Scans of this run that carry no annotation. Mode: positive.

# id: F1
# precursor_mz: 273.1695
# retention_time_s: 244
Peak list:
[120.964,1000]
[214.105,919]
[145.105,887]
[142.088,855]
[270.097,790]
[165.067,742]
[171.096,742]
[218.987,742]
[237.092,726]
[257.243,613]

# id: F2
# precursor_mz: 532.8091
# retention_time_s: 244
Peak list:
[143.062,1000]
[521.813,931]
[301.854,835]
[531.292,835]
[516.065,822]
[527.296,808]
[287.169,794]
[313.678,781]
[364.701,781]
[511.811,781]

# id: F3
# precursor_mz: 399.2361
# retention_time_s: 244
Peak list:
[397.229,1000]
[399.236,661]
[343.153,523]
[397.173,523]
[380.212,477]
[320.197,468]
[288.044,459]
[380.298,449]
[124.991,413]
[397.141,413]

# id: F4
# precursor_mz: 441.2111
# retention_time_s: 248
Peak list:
[441.211,1000]
[399.484,285]
[177.056,265]
[422.699,229]
[223.063,205]
[269.175,205]
[381.210,205]
[171.081,197]
[269.140,197]
[237.098,189]

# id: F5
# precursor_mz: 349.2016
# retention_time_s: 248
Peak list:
[349.198,1000]
[347.174,161]
[111.070,113]
[135.104,113]
[127.074,109]
[260.304,94]
[119.080,88]
[231.070,88]
[119.050,84]
[122.061,84]

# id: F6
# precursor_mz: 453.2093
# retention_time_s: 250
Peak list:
[453.210,1000]
[451.269,476]
[335.190,296]
[361.114,117]
[363.167,115]
[450.024,115]
[301.094,113]
[305.033,107]
[354.156,107]
[165.092,104]

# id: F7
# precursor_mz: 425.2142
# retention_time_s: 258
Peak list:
[425.211,1000]
[375.234,307]
[423.235,302]
[295.163,285]
[423.354,285]
[361.107,274]
[165.090,240]
[356.354,235]
[199.037,224]
[402.089,224]

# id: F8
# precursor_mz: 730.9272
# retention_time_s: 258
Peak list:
[713.415,1000]
[727.882,703]
[728.720,703]
[435.270,681]
[450.273,681]
[357.121,670]
[171.047,659]
[137.058,648]
[289.081,615]
[405.749,593]

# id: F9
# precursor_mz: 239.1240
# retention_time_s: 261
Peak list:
[239.124,1000]
[165.087,103]
[163.071,92]
[222.158,88]
[190.085,84]
[179.061,81]
[139.110,73]
[142.862,70]
[197.116,70]
[88.105,62]

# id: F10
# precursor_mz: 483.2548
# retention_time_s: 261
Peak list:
[483.254,1000]
[481.270,599]
[111.049,407]
[233.117,365]
[265.155,335]
[221.121,287]
[223.031,287]
[223.087,287]
[421.170,287]
[142.076,275]

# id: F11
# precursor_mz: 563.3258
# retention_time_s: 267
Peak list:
[561.339,1000]
[447.431,555]
[424.041,521]
[528.947,500]
[257.808,473]
[546.742,473]
[542.554,438]
[553.286,425]
[414.239,418]
[505.352,418]

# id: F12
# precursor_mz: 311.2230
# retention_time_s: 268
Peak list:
[294.214,1000]
[279.156,510]
[148.119,490]
[179.114,490]
[309.191,481]
[217.150,471]
[293.180,452]
[193.122,442]
[247.140,442]
[134.031,433]

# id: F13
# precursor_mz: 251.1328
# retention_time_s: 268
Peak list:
[219.075,1000]
[202.100,982]
[124.953,945]
[107.052,909]
[249.146,818]
[115.047,800]
[187.163,800]
[210.068,745]
[207.067,709]
[233.153,691]

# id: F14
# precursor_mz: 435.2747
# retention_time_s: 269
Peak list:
[435.276,1000]
[433.213,390]
[296.213,346]
[433.250,240]
[233.165,217]
[416.238,209]
[84.959,205]
[242.089,201]
[179.136,193]
[264.970,193]

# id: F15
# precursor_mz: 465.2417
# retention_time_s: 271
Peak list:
[463.233,1000]
[448.245,958]
[138.067,873]
[335.145,859]
[153.089,817]
[250.143,746]
[383.155,732]
[441.135,732]
[445.242,732]
[388.236,718]

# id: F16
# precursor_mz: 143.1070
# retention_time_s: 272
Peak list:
[143.109,1000]
[140.947,242]
[114.087,230]
[121.971,230]
[131.964,217]
[121.951,193]

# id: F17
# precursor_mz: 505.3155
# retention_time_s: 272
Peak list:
[503.303,1000]
[487.260,528]
[337.211,458]
[234.074,424]
[355.212,424]
[497.602,417]
[121.100,403]
[163.072,389]
[463.133,389]
[243.136,382]

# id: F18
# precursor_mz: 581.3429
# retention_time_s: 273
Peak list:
[579.343,1000]
[579.267,440]
[571.921,423]
[363.125,411]
[246.043,360]
[289.162,332]
[569.311,332]
[554.945,320]
[323.861,314]
[168.103,309]

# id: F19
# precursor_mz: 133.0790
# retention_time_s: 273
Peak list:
[133.075,1000]
[92.050,178]
[113.968,166]
[111.061,157]
[124.076,145]
[131.064,145]
[105.077,131]
[106.067,131]
[87.101,128]
[104.047,125]

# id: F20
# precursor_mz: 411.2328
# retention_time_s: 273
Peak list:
[411.236,1000]
[409.227,230]
[165.092,226]
[266.141,221]
[267.160,217]
[97.063,213]
[359.241,208]
[351.210,200]
[218.892,170]
[279.974,170]

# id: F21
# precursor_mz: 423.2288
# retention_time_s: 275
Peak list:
[423.230,1000]
[421.237,979]
[421.289,729]
[284.206,480]
[385.250,358]
[313.956,331]
[290.172,324]
[293.176,324]
[175.102,318]
[139.075,311]

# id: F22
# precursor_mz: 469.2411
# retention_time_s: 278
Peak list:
[469.237,1000]
[467.220,291]
[467.258,279]
[451.242,206]
[124.061,202]
[323.170,188]
[163.033,180]
[113.067,173]
[394.203,173]
[422.228,173]

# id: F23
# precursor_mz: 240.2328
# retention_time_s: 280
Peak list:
[240.230,1000]
[200.105,261]
[153.025,220]
[181.061,216]
[221.089,216]
[132.831,199]
[196.133,191]
[208.913,191]
[161.173,183]
[165.128,178]

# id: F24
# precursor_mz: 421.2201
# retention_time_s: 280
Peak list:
[421.222,1000]
[105.073,198]
[378.213,188]
[309.190,163]
[419.299,163]
[97.099,156]
[419.338,147]
[369.157,144]
[277.082,141]
[110.109,131]

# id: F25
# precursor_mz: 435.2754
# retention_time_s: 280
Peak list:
[435.274,1000]
[433.260,488]
[417.266,206]
[433.147,199]
[199.172,189]
[156.115,182]
[163.071,182]
[399.243,182]
[377.984,178]
[423.796,171]

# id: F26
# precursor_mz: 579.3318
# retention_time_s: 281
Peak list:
[577.334,1000]
[577.290,353]
[576.318,328]
[573.145,302]
[363.201,281]
[379.215,273]
[317.159,252]
[277.218,240]
[561.370,240]
[309.830,235]

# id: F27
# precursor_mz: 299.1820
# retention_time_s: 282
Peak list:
[299.184,1000]
[240.235,713]
[232.121,283]
[257.242,278]
[282.156,252]
[163.056,235]
[273.805,217]
[129.037,196]
[238.111,196]
[247.178,196]

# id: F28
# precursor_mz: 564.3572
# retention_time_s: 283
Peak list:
[561.335,1000]
[564.358,734]
[371.147,371]
[562.351,293]
[324.169,266]
[370.140,236]
[133.081,224]
[261.084,220]
[265.161,212]
[483.223,212]

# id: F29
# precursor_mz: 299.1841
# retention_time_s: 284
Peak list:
[299.184,1000]
[113.003,423]
[213.087,423]
[169.152,414]
[279.226,414]
[96.991,396]
[208.097,396]
[246.237,387]
[243.062,369]
[191.091,360]

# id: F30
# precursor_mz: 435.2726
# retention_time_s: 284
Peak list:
[435.269,1000]
[417.258,208]
[416.287,129]
[433.256,129]
[125.858,124]
[268.164,122]
[245.136,117]
[399.241,117]
[227.127,115]
[378.236,115]

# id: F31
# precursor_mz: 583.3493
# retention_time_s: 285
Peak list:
[581.371,1000]
[581.295,806]
[581.259,778]
[580.356,732]
[581.327,666]
[309.183,630]
[394.152,630]
[456.085,583]
[523.073,565]
[331.690,546]

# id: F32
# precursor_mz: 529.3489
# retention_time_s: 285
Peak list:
[529.349,1000]
[527.256,237]
[527.329,204]
[168.117,195]
[150.935,177]
[527.013,166]
[403.200,154]
[225.080,145]
[252.118,145]
[291.136,142]

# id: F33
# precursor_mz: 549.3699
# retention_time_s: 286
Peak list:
[547.353,1000]
[549.374,991]
[547.295,749]
[365.172,308]
[529.492,294]
[433.283,289]
[509.994,275]
[283.093,265]
[183.102,261]
[109.101,256]

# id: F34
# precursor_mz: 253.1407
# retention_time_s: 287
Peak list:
[253.139,1000]
[183.124,455]
[207.211,436]
[157.019,409]
[250.884,409]
[137.092,400]
[225.158,400]
[112.993,382]
[138.124,364]
[197.127,327]

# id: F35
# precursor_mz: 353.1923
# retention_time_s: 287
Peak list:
[353.197,1000]
[351.213,309]
[293.183,131]
[301.145,131]
[163.117,129]
[199.048,126]
[337.225,124]
[191.047,122]
[351.174,112]
[95.088,110]

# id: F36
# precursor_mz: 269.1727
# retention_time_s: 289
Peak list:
[223.132,1000]
[177.094,619]
[267.157,581]
[175.993,571]
[226.099,552]
[132.027,524]
[267.197,495]
[224.125,486]
[203.858,476]
[206.023,467]

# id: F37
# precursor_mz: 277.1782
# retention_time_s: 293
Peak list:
[277.182,1000]
[201.075,191]
[197.037,173]
[188.022,158]
[195.933,158]
[206.984,147]
[262.259,140]
[257.147,136]
[259.207,132]
[189.055,125]

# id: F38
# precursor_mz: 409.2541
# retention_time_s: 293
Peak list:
[409.250,1000]
[349.142,877]
[325.162,579]
[391.340,465]
[392.128,465]
[407.354,447]
[224.115,421]
[247.121,421]
[251.189,395]
[293.176,386]

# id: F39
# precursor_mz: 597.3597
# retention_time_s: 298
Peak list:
[597.359,1000]
[594.329,424]
[594.402,400]
[593.732,347]
[496.999,329]
[551.803,329]
[335.200,306]
[480.305,306]
[521.091,306]
[265.148,294]

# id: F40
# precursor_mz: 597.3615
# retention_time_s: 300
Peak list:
[597.357,1000]
[595.345,425]
[141.089,418]
[163.066,397]
[315.029,363]
[207.070,356]
[303.179,349]
[477.209,329]
[539.129,329]
[590.725,329]

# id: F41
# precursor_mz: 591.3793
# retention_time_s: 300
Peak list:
[277.133,1000]
[588.937,916]
[239.125,843]
[589.294,843]
[428.347,795]
[589.301,759]
[309.170,735]
[335.224,735]
[336.222,675]
[165.095,650]

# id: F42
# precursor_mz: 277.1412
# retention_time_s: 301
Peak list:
[277.142,1000]
[131.000,61]
[220.113,61]
[235.123,58]
[251.236,56]
[160.159,46]
[182.128,45]
[140.963,42]
[229.011,41]
[258.963,39]

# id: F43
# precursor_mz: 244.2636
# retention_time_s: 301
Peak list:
[244.264,1000]
[214.084,237]
[197.960,221]
[177.043,209]
[107.083,166]
[228.849,158]
[114.089,154]
[179.914,154]
[150.121,146]
[226.081,99]

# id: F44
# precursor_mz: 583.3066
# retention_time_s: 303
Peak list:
[583.311,1000]
[581.294,330]
[581.339,325]
[548.298,257]
[336.261,252]
[581.366,248]
[161.064,243]
[370.140,238]
[569.305,238]
[580.285,238]

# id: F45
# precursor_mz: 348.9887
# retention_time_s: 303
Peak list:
[347.186,1000]
[347.227,617]
[266.170,500]
[251.123,461]
[321.191,453]
[259.126,422]
[269.103,414]
[322.172,367]
[153.020,352]
[224.090,352]

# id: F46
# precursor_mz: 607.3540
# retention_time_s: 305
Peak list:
[605.398,1000]
[605.364,958]
[605.319,715]
[402.237,605]
[604.368,555]
[163.079,529]
[587.364,521]
[577.207,487]
[417.193,479]
[415.200,462]

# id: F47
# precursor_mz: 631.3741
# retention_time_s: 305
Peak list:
[227.128,1000]
[491.226,854]
[445.252,744]
[245.148,695]
[333.174,671]
[384.192,671]
[209.091,610]
[616.401,610]
[344.157,598]
[111.122,585]

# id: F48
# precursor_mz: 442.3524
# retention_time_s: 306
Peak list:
[307.270,1000]
[274.976,982]
[400.997,965]
[111.082,947]
[213.116,930]
[396.226,895]
[362.163,877]
[393.698,860]
[309.117,842]
[256.156,825]

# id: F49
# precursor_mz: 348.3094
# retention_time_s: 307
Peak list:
[348.310,1000]
[303.145,339]
[296.104,327]
[241.145,298]
[327.175,298]
[334.370,287]
[346.205,287]
[193.121,281]
[269.012,281]
[174.999,275]

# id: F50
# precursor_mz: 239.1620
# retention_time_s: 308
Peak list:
[171.127,1000]
[216.822,853]
[134.973,824]
[237.140,794]
[205.105,779]
[237.114,647]
[149.960,632]
[214.067,632]
[123.118,574]
[141.105,559]

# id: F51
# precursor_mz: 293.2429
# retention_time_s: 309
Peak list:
[160.134,1000]
[277.214,580]
[126.095,471]
[121.016,442]
[179.122,391]
[164.985,348]
[193.049,340]
[195.103,340]
[195.134,340]
[217.082,340]

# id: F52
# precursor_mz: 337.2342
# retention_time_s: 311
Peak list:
[337.237,1000]
[317.212,675]
[335.217,524]
[147.050,428]
[296.265,413]
[204.077,357]
[244.992,341]
[279.076,341]
[159.118,325]
[223.144,325]

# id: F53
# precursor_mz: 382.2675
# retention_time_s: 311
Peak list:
[256.092,1000]
[311.184,900]
[272.132,884]
[348.215,867]
[363.258,850]
[229.072,833]
[335.652,817]
[308.162,800]
[294.773,783]
[380.301,734]

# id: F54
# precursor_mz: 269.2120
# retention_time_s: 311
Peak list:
[267.157,1000]
[177.007,147]
[249.106,141]
[229.222,135]
[223.141,132]
[230.961,132]
[135.003,123]
[149.009,123]
[217.194,120]
[144.099,117]

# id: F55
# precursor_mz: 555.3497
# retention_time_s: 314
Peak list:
[553.330,1000]
[183.113,924]
[311.700,879]
[143.119,864]
[433.246,818]
[252.073,803]
[552.342,803]
[468.351,788]
[500.261,773]
[517.377,758]

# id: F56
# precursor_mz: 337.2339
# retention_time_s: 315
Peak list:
[337.231,1000]
[335.215,509]
[172.100,264]
[232.096,255]
[163.056,245]
[314.733,241]
[188.112,231]
[295.197,226]
[335.262,222]
[137.061,212]

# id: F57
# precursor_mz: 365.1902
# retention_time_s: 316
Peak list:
[307.183,1000]
[113.062,529]
[144.059,529]
[309.085,500]
[265.064,471]
[305.015,471]
[348.222,471]
[227.058,441]
[237.138,441]
[249.149,431]

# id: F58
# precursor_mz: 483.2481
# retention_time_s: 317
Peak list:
[483.255,1000]
[481.259,663]
[481.662,592]
[217.223,571]
[253.157,541]
[77.958,521]
[341.099,521]
[221.088,449]
[231.167,449]
[404.035,449]

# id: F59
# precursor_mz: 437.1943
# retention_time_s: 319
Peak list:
[437.194,1000]
[435.247,237]
[435.277,171]
[127.112,100]
[247.964,94]
[163.076,89]
[294.227,89]
[290.131,88]
[425.760,85]
[385.191,80]

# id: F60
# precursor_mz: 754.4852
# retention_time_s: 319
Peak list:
[437.191,1000]
[438.208,258]
[563.330,180]
[751.352,168]
[485.395,165]
[634.652,161]
[280.191,158]
[339.169,158]
[161.133,149]
[297.166,149]

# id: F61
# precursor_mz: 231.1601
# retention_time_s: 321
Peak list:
[185.118,1000]
[211.148,545]
[186.079,471]
[139.075,455]
[186.118,405]
[168.152,397]
[231.158,388]
[117.945,380]
[215.070,380]
[214.061,372]

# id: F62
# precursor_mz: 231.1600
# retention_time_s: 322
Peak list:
[185.113,1000]
[229.274,893]
[203.127,699]
[153.846,634]
[194.107,613]
[145.097,602]
[105.937,559]
[200.128,559]
[212.103,516]
[186.114,473]

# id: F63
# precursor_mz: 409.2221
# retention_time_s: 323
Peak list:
[409.219,1000]
[407.247,295]
[296.152,203]
[90.052,178]
[123.076,174]
[407.282,174]
[336.185,171]
[116.064,157]
[210.082,157]
[229.084,149]

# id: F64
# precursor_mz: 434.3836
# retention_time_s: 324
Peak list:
[434.381,1000]
[416.429,124]
[371.205,122]
[384.208,120]
[151.076,117]
[243.052,117]
[317.694,117]
[290.165,115]
[291.200,115]
[432.260,115]

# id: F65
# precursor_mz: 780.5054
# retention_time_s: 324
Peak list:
[438.191,1000]
[437.195,854]
[303.120,548]
[760.436,401]
[109.086,318]
[194.120,312]
[165.994,306]
[447.136,306]
[344.310,293]
[293.135,287]

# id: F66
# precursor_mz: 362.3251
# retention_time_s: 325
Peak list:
[362.327,1000]
[238.040,325]
[346.190,310]
[249.193,274]
[177.059,269]
[327.304,269]
[215.186,264]
[135.007,249]
[295.115,244]
[247.137,239]

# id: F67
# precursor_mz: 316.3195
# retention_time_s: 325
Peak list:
[316.320,1000]
[314.334,427]
[105.070,250]
[123.085,250]
[268.122,233]
[153.096,228]
[309.662,224]
[279.139,220]
[123.109,198]
[272.302,194]

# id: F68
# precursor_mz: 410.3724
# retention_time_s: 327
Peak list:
[410.373,1000]
[376.318,496]
[379.397,233]
[291.139,217]
[384.871,213]
[400.200,213]
[392.900,204]
[207.033,196]
[220.178,192]
[317.372,192]

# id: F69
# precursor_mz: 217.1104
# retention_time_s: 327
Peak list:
[141.091,1000]
[104.981,975]
[179.127,952]
[194.068,928]
[117.067,905]
[125.986,833]
[100.994,809]
[111.116,786]
[210.841,405]

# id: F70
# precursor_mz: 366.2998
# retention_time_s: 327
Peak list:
[366.303,1000]
[191.033,800]
[123.010,683]
[228.109,612]
[333.682,612]
[227.106,600]
[149.096,588]
[199.062,588]
[260.085,577]
[335.160,577]

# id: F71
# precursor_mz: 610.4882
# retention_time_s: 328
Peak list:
[610.491,1000]
[380.169,568]
[607.352,541]
[215.151,487]
[319.182,487]
[358.038,469]
[366.310,451]
[608.388,442]
[98.984,415]
[435.240,415]

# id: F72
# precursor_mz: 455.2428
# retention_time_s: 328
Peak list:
[455.247,1000]
[291.193,521]
[323.241,512]
[346.668,496]
[249.904,488]
[356.725,421]
[290.199,413]
[331.077,397]
[267.155,380]
[235.120,372]

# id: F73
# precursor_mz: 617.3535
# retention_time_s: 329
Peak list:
[430.263,1000]
[227.125,758]
[411.233,748]
[580.323,596]
[581.336,596]
[429.247,576]
[298.124,556]
[391.261,525]
[583.339,485]
[117.101,475]

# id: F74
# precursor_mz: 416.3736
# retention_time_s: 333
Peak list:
[310.306,1000]
[414.260,894]
[414.358,823]
[237.089,694]
[95.095,659]
[345.195,588]
[408.729,576]
[375.250,565]
[284.142,553]
[359.086,529]

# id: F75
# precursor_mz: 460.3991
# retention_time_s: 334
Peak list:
[460.403,1000]
[399.084,653]
[229.153,610]
[233.110,589]
[250.039,579]
[399.352,558]
[457.310,558]
[173.080,484]
[397.176,484]
[329.967,474]

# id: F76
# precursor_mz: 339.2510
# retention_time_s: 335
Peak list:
[337.104,1000]
[339.250,398]
[299.174,177]
[300.182,159]
[337.275,155]
[172.126,104]
[276.109,92]
[168.916,90]
[226.120,90]
[336.341,90]

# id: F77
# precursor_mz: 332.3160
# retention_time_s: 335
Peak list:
[332.313,1000]
[315.308,421]
[314.307,397]
[296.291,327]
[161.049,313]
[305.151,280]
[268.298,201]
[330.296,201]
[295.194,196]
[277.211,192]

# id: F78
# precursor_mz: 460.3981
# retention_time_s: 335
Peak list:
[460.400,1000]
[310.310,845]
[457.259,465]
[403.241,401]
[453.776,394]
[356.121,373]
[417.114,373]
[354.332,359]
[206.160,352]
[215.172,352]

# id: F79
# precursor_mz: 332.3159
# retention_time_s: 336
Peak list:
[332.317,1000]
[296.294,772]
[314.300,743]
[295.156,544]
[139.042,465]
[212.248,446]
[297.307,446]
[149.063,436]
[315.220,416]
[259.069,376]

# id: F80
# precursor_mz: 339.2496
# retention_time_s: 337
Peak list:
[337.106,1000]
[299.165,539]
[337.273,343]
[331.186,315]
[174.983,283]
[339.251,256]
[262.998,233]
[336.955,233]
[298.867,228]
[323.177,224]

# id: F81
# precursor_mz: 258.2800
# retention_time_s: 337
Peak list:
[258.278,1000]
[102.933,70]
[179.093,63]
[207.130,59]
[237.982,59]
[239.183,59]
[133.035,56]
[152.061,53]
[240.274,53]
[187.161,48]

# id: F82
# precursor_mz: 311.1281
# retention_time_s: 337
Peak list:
[311.126,1000]
[309.129,320]
[142.939,275]
[302.051,275]
[291.234,242]
[253.145,236]
[247.199,230]
[130.973,214]
[309.172,214]
[207.067,191]

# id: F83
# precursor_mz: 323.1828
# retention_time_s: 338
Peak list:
[323.182,1000]
[111.044,286]
[249.146,286]
[193.126,280]
[228.061,269]
[227.055,257]
[321.232,257]
[217.097,234]
[263.162,223]
[159.123,217]

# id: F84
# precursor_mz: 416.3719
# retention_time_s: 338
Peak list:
[416.376,1000]
[133.063,461]
[354.335,365]
[190.058,265]
[95.051,242]
[375.099,233]
[337.119,228]
[407.237,224]
[387.193,215]
[392.123,215]

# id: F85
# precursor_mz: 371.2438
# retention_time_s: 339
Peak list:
[371.240,1000]
[255.233,952]
[369.258,360]
[193.126,208]
[296.207,208]
[227.124,204]
[328.043,200]
[195.137,180]
[311.131,176]
[355.212,176]

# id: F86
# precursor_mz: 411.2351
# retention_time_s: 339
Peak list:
[411.233,1000]
[306.135,362]
[146.125,296]
[329.147,276]
[113.022,271]
[343.131,271]
[269.091,256]
[395.235,251]
[409.083,251]
[163.109,246]

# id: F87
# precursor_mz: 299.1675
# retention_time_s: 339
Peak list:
[284.292,1000]
[297.177,328]
[254.285,319]
[241.071,270]
[129.080,255]
[181.128,245]
[282.287,230]
[297.207,225]
[83.028,216]
[299.166,196]

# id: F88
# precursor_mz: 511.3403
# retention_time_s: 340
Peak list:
[511.335,1000]
[509.317,706]
[255.112,441]
[345.102,404]
[205.983,390]
[330.951,382]
[226.129,375]
[483.765,368]
[258.275,353]
[292.203,353]

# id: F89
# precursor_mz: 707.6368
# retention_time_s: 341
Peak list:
[365.312,1000]
[705.362,248]
[397.221,225]
[366.313,192]
[651.629,179]
[705.409,161]
[705.445,161]
[697.978,159]
[321.141,151]
[631.302,138]

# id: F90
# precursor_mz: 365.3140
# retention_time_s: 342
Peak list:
[365.313,1000]
[363.168,311]
[167.095,250]
[247.128,245]
[249.147,241]
[321.169,236]
[183.065,217]
[153.017,208]
[155.030,193]
[309.225,193]

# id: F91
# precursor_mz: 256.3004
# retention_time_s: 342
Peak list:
[256.300,1000]
[221.204,160]
[173.122,154]
[211.205,151]
[86.863,140]
[195.112,132]
[239.199,132]
[140.959,129]
[195.081,126]
[125.096,123]

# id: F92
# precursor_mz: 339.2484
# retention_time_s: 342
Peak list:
[339.251,1000]
[299.165,329]
[337.105,251]
[279.193,202]
[292.151,189]
[295.956,168]
[135.030,155]
[281.171,155]
[237.144,149]
[318.170,143]

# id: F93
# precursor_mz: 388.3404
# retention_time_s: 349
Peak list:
[388.342,1000]
[269.244,453]
[386.320,183]
[346.212,118]
[261.220,115]
[327.157,107]
[149.024,105]
[356.696,105]
[379.204,105]
[353.115,102]

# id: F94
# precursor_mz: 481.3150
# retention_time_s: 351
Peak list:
[481.310,1000]
[465.269,456]
[347.165,369]
[401.204,344]
[461.281,337]
[359.245,331]
[282.197,319]
[345.140,312]
[143.086,300]
[251.133,300]

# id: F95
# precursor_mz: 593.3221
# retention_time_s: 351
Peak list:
[591.410,1000]
[591.361,690]
[377.161,659]
[574.686,587]
[575.401,587]
[547.279,577]
[127.110,557]
[199.124,546]
[275.167,526]
[342.041,526]

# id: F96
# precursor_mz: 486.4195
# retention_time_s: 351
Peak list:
[486.415,1000]
[374.734,567]
[380.354,558]
[135.079,529]
[232.124,529]
[483.352,529]
[475.424,519]
[347.172,510]
[221.109,490]
[363.124,490]

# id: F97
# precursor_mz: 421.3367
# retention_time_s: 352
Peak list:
[421.340,1000]
[419.239,220]
[363.414,202]
[296.299,199]
[416.950,174]
[291.931,168]
[126.060,152]
[419.196,152]
[107.088,146]
[195.218,146]

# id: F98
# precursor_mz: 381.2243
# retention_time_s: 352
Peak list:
[381.224,1000]
[373.202,169]
[282.277,163]
[362.197,163]
[300.128,160]
[379.339,160]
[209.155,152]
[379.244,149]
[227.908,146]
[379.441,146]

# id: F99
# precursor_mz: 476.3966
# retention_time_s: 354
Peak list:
[476.395,1000]
[474.414,804]
[283.258,625]
[301.152,544]
[383.226,509]
[235.056,482]
[129.071,473]
[363.668,473]
[205.128,456]
[405.697,456]

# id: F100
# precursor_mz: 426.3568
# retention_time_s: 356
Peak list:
[426.357,1000]
[271.001,169]
[182.102,153]
[307.272,145]
[424.312,139]
[244.109,134]
[310.917,134]
[389.276,128]
[357.143,126]
[424.714,123]

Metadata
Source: Homo sapiens
Mass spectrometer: maXis
Preparation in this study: Moist swabs (50% ethanol), extracted in ethanol-water (1:1); reverse-phase C18 LC, ESI positive, Bruker maXis Impact MS/MS.
Sample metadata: extract: ethanol-water (1:1); material: skin swab; method: electrospray ionization (positive), C18 reverse phase, maXis Impact; clinical group: healthy
Project: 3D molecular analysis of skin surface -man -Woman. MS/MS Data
